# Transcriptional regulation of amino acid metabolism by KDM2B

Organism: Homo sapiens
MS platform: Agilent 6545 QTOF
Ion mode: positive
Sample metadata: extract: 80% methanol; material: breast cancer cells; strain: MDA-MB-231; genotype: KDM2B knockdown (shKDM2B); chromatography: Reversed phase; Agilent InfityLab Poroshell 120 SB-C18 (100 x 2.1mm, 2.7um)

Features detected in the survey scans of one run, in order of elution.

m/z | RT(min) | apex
255.158 | 12.75 | 1.6e6
300.216 | 12.75 | 9.2e5
89.079 | 12.75 | 1.9e5
195.138 | 12.75 | 1.8e5
114.055 | 12.77 | 3.2e5
270.206 | 12.78 | 1.7e5
419.315 | 12.79 | 1.2e6
713.450 | 12.79 | 1.9e5
203.212 | 12.80 | 1.1e6
508.192 | 12.80 | 3.0e5
315.300 | 12.80 | 2.9e5
231.159 | 12.82 | 2.2e5
398.878 | 12.84 | 3.1e5
217.143 | 12.84 | 2.4e5
479.358 | 12.85 | 2.3e5
200.164 | 12.86 | 5.2e5
399.128 | 12.86 | 3.6e5
135.080 | 12.86 | 3.2e5
706.441 | 12.86 | 2.0e5
331.258 | 12.87 | 8.1e5
317.279 | 12.87 | 7.4e5
287.232 | 12.87 | 5.2e5
181.158 | 12.87 | 5.0e5
124.112 | 12.87 | 2.3e5
275.232 | 12.87 | 2.2e5
303.263 | 12.87 | 1.9e5
121.101 | 12.87 | 1.8e5
208.169 | 12.87 | 1.7e5
240.195 | 12.88 | 1.6e6
487.373 | 12.88 | 1.5e6
180.174 | 12.88 | 1.4e6
273.206 | 12.88 | 1.3e6
823.513 | 12.88 | 7.9e5
163.148 | 12.88 | 6.2e5
330.136 | 12.88 | 4.0e5
209.153 | 12.88 | 2.9e5
399.380 | 12.88 | 2.3e5
138.127 | 12.88 | 2.0e5
314.163 | 12.89 | 2.5e5
441.272 | 12.89 | 1.6e5
438.246 | 12.90 | 2.1e5
366.238 | 12.92 | 4.9e5
679.437 | 12.92 | 3.5e5
859.512 | 12.92 | 2.3e5
434.274 | 12.93 | 4.3e5
177.007 | 12.93 | 2.1e5
349.211 | 12.94 | 7.7e5
113.096 | 12.95 | 3.2e5
223.132 | 12.95 | 2.9e5
195.114 | 12.96 | 3.2e5
219.174 | 12.97 | 3.7e5
167.022 | 13.00 | 2.4e5
328.211 | 13.00 | 2.2e5
215.164 | 13.01 | 5.1e5
134.996 | 13.01 | 3.5e5
260.221 | 13.01 | 2.5e5
247.164 | 13.01 | 2.0e5
197.164 | 13.02 | 7.7e5
713.449 | 13.02 | 5.6e5
232.190 | 13.02 | 3.7e5
475.968 | 13.02 | 2.9e5
320.206 | 13.03 | 3.7e5
301.200 | 13.03 | 1.7e5
318.227 | 13.06 | 2.2e5
419.315 | 13.07 | 1.3e6
273.253 | 13.07 | 1.0e6
706.443 | 13.07 | 8.7e5
305.279 | 13.07 | 5.7e5
841.480 | 13.07 | 1.8e5
243.195 | 13.08 | 4.6e5
203.106 | 13.08 | 2.0e5
265.142 | 13.08 | 1.7e5
257.222 | 13.09 | 5.6e5
270.206 | 13.09 | 2.9e5
526.257 | 13.14 | 2.5e5
242.230 | 13.15 | 2.8e5
310.164 | 13.16 | 3.8e5
407.301 | 13.17 | 1.2e6
475.364 | 13.17 | 5.7e5
437.311 | 13.17 | 4.0e5
361.233 | 13.17 | 1.7e5
477.380 | 13.18 | 1.5e6
1143.791 | 13.18 | 1.4e6
435.333 | 13.18 | 7.6e5
773.493 | 13.18 | 6.1e5
826.580 | 13.18 | 5.1e5
291.192 | 13.18 | 4.0e5
414.215 | 13.18 | 3.0e5
223.619 | 13.18 | 2.6e5
520.228 | 13.18 | 2.1e5
460.212 | 13.18 | 2.0e5
824.600 | 13.18 | 1.7e5
230.211 | 13.20 | 3.0e5
503.201 | 13.20 | 2.4e5
271.190 | 13.22 | 4.2e5
257.174 | 13.22 | 3.7e5
274.201 | 13.22 | 2.1e5
253.179 | 13.22 | 1.9e5
315.264 | 13.23 | 5.6e5
302.232 | 13.24 | 3.0e5
177.127 | 13.25 | 4.7e5
135.080 | 13.25 | 3.5e5
304.211 | 13.25 | 2.1e5
266.138 | 13.25 | 1.8e5
841.479 | 13.28 | 6.7e5
219.158 | 13.28 | 5.6e5
236.185 | 13.28 | 3.4e5
442.337 | 13.28 | 2.5e5
288.195 | 13.28 | 2.4e5
335.091 | 13.29 | 9.2e5
195.137 | 13.29 | 4.8e5
230.174 | 13.29 | 2.5e5
227.164 | 13.29 | 2.3e5
318.191 | 13.29 | 1.6e5
213.148 | 13.30 | 2.9e5
314.304 | 13.30 | 2.9e5
251.732 | 13.30 | 2.4e5
167.143 | 13.30 | 2.2e5
248.185 | 13.31 | 1.5e6
259.190 | 13.31 | 1.1e6
427.266 | 13.31 | 9.7e5
231.158 | 13.31 | 7.2e5
217.143 | 13.31 | 6.5e5
245.175 | 13.31 | 5.6e5
853.524 | 13.31 | 4.9e5
234.169 | 13.31 | 3.1e5
253.141 | 13.31 | 2.0e5
309.180 | 13.31 | 1.9e5
267.268 | 13.31 | 1.9e5
343.187 | 13.32 | 4.9e5
464.373 | 13.32 | 2.4e5
325.200 | 13.32 | 2.0e5
321.274 | 13.34 | 1.7e5
350.102 | 13.35 | 1.4e6
242.211 | 13.35 | 3.6e5
331.001 | 13.35 | 3.0e5
320.206 | 13.35 | 2.9e5
372.066 | 13.35 | 2.2e5
269.211 | 13.35 | 2.2e5
287.221 | 13.35 | 2.0e5
374.063 | 13.35 | 1.9e5
327.007 | 13.36 | 1.1e6
289.248 | 13.36 | 6.1e5
245.194 | 13.36 | 4.5e5
165.127 | 13.36 | 3.3e5
212.164 | 13.36 | 2.4e5
303.179 | 13.36 | 2.3e5
331.190 | 13.38 | 3.0e5
262.200 | 13.38 | 3.0e5
313.179 | 13.40 | 3.9e5
223.063 | 13.42 | 1.1e6
229.143 | 13.42 | 3.0e5
246.170 | 13.42 | 2.8e5
274.201 | 13.42 | 1.7e5
463.296 | 13.43 | 4.7e5
163.112 | 13.43 | 2.5e5
97.065 | 13.44 | 2.8e5
233.174 | 13.44 | 1.8e5
327.180 | 13.45 | 1.7e5
153.127 | 13.47 | 6.5e5
188.164 | 13.47 | 3.4e5
426.277 | 13.49 | 5.7e5
167.022 | 13.49 | 2.7e5
169.086 | 13.49 | 2.5e5
851.548 | 13.49 | 1.7e5
255.242 | 13.50 | 1.2e6
242.211 | 13.50 | 5.9e5
240.195 | 13.50 | 3.6e5
792.498 | 13.51 | 9.9e5
528.667 | 13.51 | 7.7e5
258.169 | 13.51 | 5.1e5
232.190 | 13.51 | 2.7e5
277.179 | 13.51 | 2.2e5
785.489 | 13.52 | 8.7e5
300.325 | 13.52 | 5.0e5
523.996 | 13.52 | 2.5e5
111.080 | 13.52 | 2.1e5
310.201 | 13.55 | 2.2e5
821.538 | 13.56 | 3.8e5
217.122 | 13.57 | 9.5e5
219.138 | 13.57 | 6.4e5
251.128 | 13.58 | 4.0e5
286.274 | 13.58 | 1.9e5
183.138 | 13.60 | 1.2e6
487.207 | 13.60 | 7.8e5
504.233 | 13.60 | 7.0e5
770.485 | 13.60 | 3.6e5
137.132 | 13.60 | 2.9e5
215.164 | 13.60 | 2.6e5
532.264 | 13.60 | 2.4e5
513.991 | 13.60 | 2.1e5
213.184 | 13.60 | 1.8e5
262.201 | 13.60 | 1.7e5
227.127 | 13.63 | 1.7e5
328.211 | 13.65 | 2.2e5
181.158 | 13.65 | 2.1e5
293.174 | 13.65 | 2.1e5
234.206 | 13.65 | 2.1e5
209.117 | 13.65 | 2.0e5
333.167 | 13.65 | 1.8e5
